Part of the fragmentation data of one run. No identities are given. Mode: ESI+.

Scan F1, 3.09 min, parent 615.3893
(97.101, 3)
(111.117, 4)
(133.102, 3)
(153.124, 2)
(161.126, 4)
(165.128, 2)
(171.101, 3)
(179.141, 3)
(185.114, 4)
(198.160, 3)
(199.022, 2)
(245.225, 13)
(246.229, 10)
(263.235, 17)
(264.240, 19)
(280.235, 2)
(281.245, 76)
(282.251, 72)
(299.258, 25)
(300.258, 24)
(317.268, 63)
(318.272, 65)
(335.221, 2)
(407.389, 2)
(408.394, 4)
(420.387, 4)
(438.406, 3)
(544.484, 5)
(555.247, 3)
(555.272, 4)
(562.489, 41)
(579.492, 8)
(580.498, 100)
(597.418, 5)
(598.327, 3)
(598.508, 90)

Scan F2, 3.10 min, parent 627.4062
(59.064, 3)
(97.076, 1)
(165.090, 2)
(167.067, 2)
(203.144, 2)
(219.173, 100)
(301.137, 5)
(349.001, 1)
(432.408, 5)
(433.354, 3)
(433.390, 8)
(434.375, 11)
(434.405, 4)
(451.323, 1)
(556.438, 1)
(567.298, 2)
(567.376, 3)
(567.419, 1)
(592.492, 1)
(609.402, 4)
(609.457, 2)
(610.398, 18)
(610.450, 4)
(610.498, 1)
(625.419, 1)

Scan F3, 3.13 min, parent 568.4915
(95.086, 2)
(157.119, 2)
(253.218, 2)
(265.209, 5)
(265.221, 2)
(279.230, 8)
(307.220, 2)
(311.237, 2)
(335.286, 2)
(339.274, 2)
(387.335, 2)
(389.293, 2)
(391.374, 2)
(399.310, 2)
(401.329, 7)
(405.364, 2)
(415.340, 4)
(417.364, 8)
(469.439, 3)
(487.433, 5)
(487.462, 6)
(497.434, 13)
(505.425, 2)
(505.450, 3)
(510.346, 3)
(515.384, 3)
(515.446, 42)
(515.490, 1)
(527.277, 6)
(533.347, 5)
(533.452, 100)
(550.451, 7)
(551.383, 2)
(551.421, 5)
(551.464, 61)
(568.488, 28)

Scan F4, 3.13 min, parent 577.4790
(119.086, 3)
(121.097, 1)
(189.155, 1)
(205.083, 1)
(263.236, 2)
(265.214, 1)
(279.230, 3)
(293.248, 2)
(305.255, 1)
(315.275, 2)
(369.344, 1)
(391.353, 4)
(397.192, 2)
(398.204, 3)
(401.337, 1)
(405.362, 3)
(415.343, 2)
(419.354, 2)
(419.400, 2)
(429.331, 5)
(433.344, 1)
(435.355, 1)
(447.323, 2)
(449.346, 2)
(449.369, 2)
(477.395, 5)
(517.364, 2)
(523.457, 4)
(524.463, 1)
(531.261, 3)
(531.494, 1)
(532.271, 8)
(541.453, 4)
(541.477, 7)
(559.469, 59)
(577.478, 100)

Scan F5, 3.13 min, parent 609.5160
(59.062, 13)
(88.114, 2)
(149.018, 3)
(167.065, 1)
(167.074, 4)
(296.228, 1)
(301.135, 4)
(302.148, 5)
(313.151, 7)
(314.144, 2)
(329.243, 1)
(330.254, 4)
(367.288, 4)
(433.354, 10)
(433.376, 24)
(546.461, 12)
(556.459, 4)
(574.447, 2)
(574.478, 33)
(574.515, 12)
(591.440, 13)
(592.468, 14)
(592.529, 4)
(609.515, 100)

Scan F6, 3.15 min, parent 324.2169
(115.081, 3)
(131.066, 5)
(149.024, 93)
(205.084, 64)
(223.109, 3)
(279.088, 7)
(279.106, 3)
(279.157, 100)
(289.164, 17)
(307.222, 3)

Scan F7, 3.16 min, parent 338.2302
(59.062, 100)
(60.063, 15)
(60.072, 3)
(60.082, 19)
(101.056, 10)
(101.106, 2)
(149.022, 13)
(280.116, 21)
(321.200, 3)
(321.292, 6)
(336.179, 14)

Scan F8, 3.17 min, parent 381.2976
(59.063, 2)
(88.117, 1)
(97.099, 1)
(102.127, 9)
(103.032, 1)
(103.090, 1)
(103.128, 3)
(149.019, 8)
(279.149, 1)
(280.159, 2)
(321.207, 4)
(323.224, 9)
(349.279, 2)
(349.316, 1)
(363.315, 2)
(363.335, 2)
(381.295, 100)

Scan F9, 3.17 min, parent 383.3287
(301.140, 24)
(323.224, 100)
(324.236, 1)
(341.237, 6)
(383.327, 67)

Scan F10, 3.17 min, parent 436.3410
(71.085, 3)
(85.066, 2)
(113.059, 3)
(147.112, 3)
(149.022, 13)
(157.082, 4)
(167.026, 2)
(167.049, 2)
(183.047, 4)
(183.950, 3)
(217.046, 5)
(270.244, 4)
(279.236, 4)
(293.184, 5)
(373.334, 6)
(377.108, 2)
(377.128, 15)
(383.325, 13)
(391.281, 21)
(391.355, 2)
(395.093, 6)
(395.279, 5)
(400.349, 5)
(401.306, 2)
(401.343, 55)
(418.348, 7)
(418.375, 27)
(419.307, 9)
(419.317, 2)
(419.346, 24)
(419.363, 10)
(436.335, 100)

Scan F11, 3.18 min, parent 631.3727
(59.063, 63)
(199.025, 24)
(301.160, 22)
(533.353, 20)
(571.253, 21)
(571.338, 21)
(571.362, 41)
(595.439, 32)
(599.469, 32)
(613.439, 100)
(613.462, 32)

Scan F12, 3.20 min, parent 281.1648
(57.071, 1)
(65.040, 1)
(67.055, 1)
(81.070, 1)
(93.033, 1)
(95.086, 3)
(121.030, 4)
(122.031, 3)
(123.034, 3)
(133.102, 1)
(147.123, 1)
(149.022, 58)
(150.026, 85)
(151.028, 100)
(151.108, 1)
(151.148, 1)
(155.149, 1)
(205.088, 9)
(206.089, 9)
(207.092, 21)
(245.217, 1)
(263.230, 1)
(263.245, 2)
(281.165, 27)

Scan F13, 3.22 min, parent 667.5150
(309.209, 18)
(323.224, 12)
(327.223, 1)
(365.239, 1)
(383.248, 4)
(415.266, 1)
(607.494, 15)
(665.382, 1)
(667.516, 100)

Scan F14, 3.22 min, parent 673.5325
(329.242, 100)
(367.281, 21)
(389.267, 6)
(613.496, 3)
(673.533, 73)

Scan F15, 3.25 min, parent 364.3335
(57.072, 3)
(71.086, 2)
(72.090, 1)
(95.087, 2)
(97.107, 1)
(109.101, 1)
(111.116, 1)
(124.120, 1)
(149.022, 1)
(253.254, 5)
(254.253, 5)
(255.258, 14)
(273.268, 6)
(323.225, 48)
(327.290, 7)
(328.249, 2)
(328.293, 5)
(329.293, 100)
(346.302, 5)
(347.201, 1)
(347.305, 70)
(364.332, 22)

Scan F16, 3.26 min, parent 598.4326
(163.111, 1)
(203.143, 2)
(204.146, 1)
(219.173, 100)
(220.177, 72)
(525.310, 2)
(527.477, 1)
(545.489, 4)
(563.493, 2)
(581.373, 14)
(581.506, 1)

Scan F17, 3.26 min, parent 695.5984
(59.065, 2)
(329.246, 2)
(350.303, 2)
(351.308, 100)
(367.273, 1)
(389.257, 1)
(580.537, 12)
(635.458, 14)
(695.599, 50)

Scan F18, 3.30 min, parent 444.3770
(59.063, 28)
(185.115, 2)
(279.239, 1)
(283.265, 1)
(297.239, 1)
(302.145, 1)
(309.209, 4)
(310.212, 12)
(311.294, 2)
(323.225, 13)
(324.229, 37)
(325.231, 1)
(341.235, 1)
(342.239, 2)
(343.238, 1)
(363.294, 1)
(367.307, 1)
(377.328, 1)
(381.375, 2)
(383.241, 2)
(384.252, 10)
(384.287, 1)
(384.315, 1)
(391.361, 1)
(395.315, 1)
(395.347, 1)
(403.254, 1)
(409.366, 3)
(409.391, 1)
(426.346, 1)
(427.314, 1)
(427.345, 1)
(427.367, 3)
(427.388, 1)
(427.409, 1)
(444.378, 100)

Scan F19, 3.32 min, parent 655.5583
(59.063, 6)
(353.189, 2)
(354.188, 2)
(526.195, 2)
(582.261, 12)
(595.404, 1)
(638.334, 100)
(655.557, 83)

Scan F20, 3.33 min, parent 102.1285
(58.067, 2)
(60.047, 100)
(60.083, 24)
(61.068, 2)
(74.099, 1)
(84.080, 1)
(102.127, 63)

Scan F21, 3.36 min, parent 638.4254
(59.061, 8)
(165.031, 6)
(241.061, 3)
(297.131, 4)
(353.185, 14)
(354.187, 15)
(525.216, 2)
(526.210, 10)
(575.415, 3)
(578.203, 4)
(581.270, 7)
(582.280, 39)
(603.420, 2)
(621.310, 5)
(621.496, 5)
(636.447, 3)
(638.422, 100)

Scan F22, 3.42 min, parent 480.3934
(59.064, 1)
(59.071, 1)
(74.099, 1)
(88.113, 100)
(89.118, 37)
(90.070, 3)
(90.116, 2)
(167.992, 40)
(177.092, 5)
(205.143, 5)
(239.157, 3)
(308.330, 5)
(372.991, 5)
(399.371, 16)
(417.353, 16)
(420.191, 2)
(422.337, 5)
(439.310, 5)
(445.329, 7)
(445.357, 6)
(445.379, 11)
(462.253, 39)
(462.411, 6)
(463.126, 6)
(463.372, 33)
(463.400, 5)

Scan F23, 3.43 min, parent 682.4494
(59.063, 13)
(119.086, 4)
(165.031, 1)
(237.164, 3)
(279.120, 4)
(353.188, 3)
(411.178, 2)
(441.194, 4)
(525.212, 4)
(531.259, 3)
(531.284, 2)
(581.272, 9)
(609.278, 2)
(622.445, 2)
(637.336, 86)
(637.382, 2)
(659.308, 1)
(665.317, 6)
(665.355, 14)
(680.195, 2)
(680.276, 2)
(682.453, 100)

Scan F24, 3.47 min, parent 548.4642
(88.111, 1)
(91.055, 2)
(117.069, 1)
(119.085, 19)
(133.065, 4)
(137.130, 2)
(145.101, 1)
(163.148, 3)
(195.134, 1)
(205.196, 2)
(235.145, 1)
(243.097, 3)
(251.201, 9)
(251.226, 2)
(261.112, 1)
(263.128, 3)
(263.142, 1)
(279.235, 14)
(305.252, 1)
(307.124, 2)
(347.297, 2)
(397.198, 7)
(401.318, 2)
(411.185, 4)
(411.408, 1)
(419.310, 2)
(489.274, 2)
(495.421, 2)
(513.432, 10)
(531.274, 100)
(531.435, 46)
(535.847, 1)
(548.459, 56)

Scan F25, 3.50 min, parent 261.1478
(71.953, 13)
(82.994, 7)
(98.973, 100)
(98.983, 30)
(99.981, 37)
(140.001, 23)
(158.996, 43)
(159.026, 24)
(160.002, 44)
(160.037, 15)
(190.129, 16)
(201.029, 8)
(201.115, 6)
(244.121, 18)

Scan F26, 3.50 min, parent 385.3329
(59.063, 6)
(71.087, 2)
(81.073, 1)
(83.051, 1)
(85.105, 1)
(102.133, 1)
(109.100, 1)
(194.008, 2)
(303.146, 3)
(324.318, 3)
(324.948, 5)
(325.246, 2)
(341.123, 2)
(350.348, 1)
(367.321, 1)
(368.363, 17)
(368.406, 3)
(385.330, 100)

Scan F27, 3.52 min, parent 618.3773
(88.112, 14)
(184.074, 1)
(276.096, 1)
(337.245, 1)
(338.237, 2)
(339.255, 1)
(340.247, 1)
(400.147, 1)
(411.180, 1)
(441.317, 2)
(455.351, 1)
(496.212, 1)
(506.175, 1)
(506.202, 1)
(531.284, 2)
(558.340, 1)
(559.165, 1)
(562.253, 2)
(600.446, 1)
(601.486, 1)
(616.488, 1)
(618.376, 100)

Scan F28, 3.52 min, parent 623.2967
(59.062, 5)
(233.063, 1)
(327.064, 1)
(328.067, 1)
(429.382, 1)
(560.488, 1)
(563.171, 1)
(563.206, 1)
(563.228, 1)
(563.289, 1)
(563.338, 1)
(563.422, 1)
(588.497, 1)
(605.436, 1)
(605.475, 2)
(605.532, 1)
(623.297, 100)

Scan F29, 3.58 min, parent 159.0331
(54.987, 12)
(55.024, 2)
(56.968, 4)
(60.046, 1)
(67.055, 3)
(71.953, 4)
(71.958, 3)
(72.046, 2)
(98.975, 100)
(99.980, 4)
(100.076, 2)
(114.057, 2)
(116.987, 4)
(117.064, 2)
(117.098, 1)
(141.070, 1)
(141.092, 5)
(159.034, 4)

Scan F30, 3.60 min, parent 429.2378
(59.063, 1)
(88.113, 1)
(165.090, 15)
(205.121, 1)
(334.322, 1)
(341.019, 1)
(362.305, 1)
(362.323, 1)
(371.305, 1)
(376.364, 1)
(394.359, 1)
(394.376, 1)
(412.356, 1)
(412.387, 1)
(429.238, 100)

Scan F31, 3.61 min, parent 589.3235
(59.063, 11)
(589.325, 100)

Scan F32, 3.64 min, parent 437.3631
(71.087, 3)
(119.083, 3)
(123.112, 2)
(149.023, 49)
(150.027, 24)
(167.033, 8)
(168.034, 4)
(217.051, 11)
(221.228, 3)
(233.225, 3)
(235.060, 3)
(235.074, 2)
(256.961, 3)
(261.046, 26)
(262.151, 5)
(279.052, 7)
(279.155, 5)
(280.163, 9)
(377.058, 3)
(377.127, 100)
(377.194, 4)
(377.309, 3)
(378.124, 4)
(389.238, 4)
(391.280, 11)
(392.286, 84)
(395.133, 7)
(396.293, 4)
(401.337, 5)
(401.353, 3)
(405.351, 4)
(419.349, 23)
(419.386, 4)
(420.318, 4)
(420.375, 17)
(435.813, 4)

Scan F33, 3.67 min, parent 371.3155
(57.071, 5)
(59.061, 30)
(59.074, 6)
(71.086, 11)
(73.043, 3)
(101.057, 8)
(111.044, 38)
(129.054, 66)
(137.133, 2)
(147.061, 6)
(147.071, 5)
(166.950, 23)
(166.963, 3)
(241.178, 29)
(259.183, 8)
(259.190, 15)
(259.198, 18)
(268.263, 15)
(268.974, 45)
(311.301, 8)
(312.314, 6)
(339.282, 12)
(354.338, 25)
(355.065, 12)
(355.211, 21)
(371.318, 100)

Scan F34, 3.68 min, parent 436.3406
(57.071, 1)
(71.088, 1)
(113.132, 2)
(133.083, 1)
(149.022, 37)
(167.033, 9)
(195.123, 2)
(211.072, 1)
(212.083, 1)
(217.052, 1)
(223.158, 1)
(261.046, 1)
(261.150, 3)
(279.159, 6)
(363.194, 1)
(377.121, 2)
(391.283, 51)
(395.134, 1)
(418.253, 1)
(419.254, 1)
(419.318, 1)
(419.356, 3)
(419.377, 6)
(436.339, 100)

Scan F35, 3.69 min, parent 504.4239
(59.063, 6)
(71.088, 1)
(88.113, 2)
(111.042, 1)
(114.093, 2)
(133.067, 3)
(149.022, 15)
(164.084, 1)
(165.090, 6)
(167.032, 1)
(174.124, 2)
(187.153, 1)
(226.130, 1)
(279.156, 1)
(310.175, 2)
(313.275, 7)
(337.207, 3)
(391.282, 11)
(391.296, 4)
(428.362, 100)
(446.375, 58)
(469.350, 20)
(469.382, 1)
(486.417, 2)
(487.352, 3)
(504.422, 67)

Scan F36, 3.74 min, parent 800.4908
(59.063, 4)
(149.022, 4)
(150.027, 2)
(167.035, 1)
(168.036, 1)
(184.075, 1)
(261.151, 1)
(262.157, 1)
(279.160, 1)
(280.164, 1)
(391.283, 8)
(392.286, 18)
(393.289, 10)
(408.325, 1)
(409.318, 1)
(442.322, 1)
(742.438, 1)
(797.912, 1)
(800.492, 100)

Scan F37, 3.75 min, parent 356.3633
(59.063, 64)
(83.086, 3)
(88.111, 21)
(213.091, 3)
(298.305, 24)
(311.291, 10)
(321.242, 7)
(339.180, 45)
(339.254, 34)
(339.313, 27)
(339.332, 65)
(356.358, 100)

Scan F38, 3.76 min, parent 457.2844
(59.062, 4)
(88.112, 1)
(155.031, 2)
(155.038, 1)
(173.040, 9)
(285.164, 8)
(289.091, 5)
(289.109, 3)
(303.241, 1)
(305.248, 1)
(323.224, 43)
(325.159, 1)
(337.241, 12)
(337.265, 3)
(341.234, 1)
(345.158, 15)
(355.252, 2)
(379.242, 5)
(397.181, 2)
(397.255, 2)
(397.266, 2)
(397.281, 13)
(397.302, 11)
(401.221, 47)
(408.355, 2)
(415.280, 4)
(415.321, 1)
(416.273, 10)
(457.284, 100)

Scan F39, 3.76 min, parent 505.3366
(59.062, 17)
(89.063, 1)
(104.996, 2)
(115.092, 3)
(119.081, 3)
(133.068, 1)
(149.024, 7)
(150.038, 1)
(185.131, 1)
(377.354, 1)
(392.285, 5)
(429.370, 2)
(445.264, 3)
(445.366, 1)
(446.367, 3)
(447.383, 11)
(469.408, 10)
(470.349, 4)
(487.415, 13)
(488.291, 6)
(496.871, 12)
(505.340, 100)

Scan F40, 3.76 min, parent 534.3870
(59.063, 1)
(88.109, 3)
(88.115, 13)
(88.120, 2)
(143.153, 5)
(144.114, 11)
(220.178, 3)
(249.025, 5)
(275.234, 2)
(394.312, 2)
(439.128, 14)
(474.271, 6)
(474.282, 21)
(498.392, 13)
(515.901, 7)
(516.467, 4)
(517.259, 11)
(517.336, 23)
(517.412, 16)
(534.381, 100)

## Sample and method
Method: positive mode QTOF
Run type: pooled QC
Project: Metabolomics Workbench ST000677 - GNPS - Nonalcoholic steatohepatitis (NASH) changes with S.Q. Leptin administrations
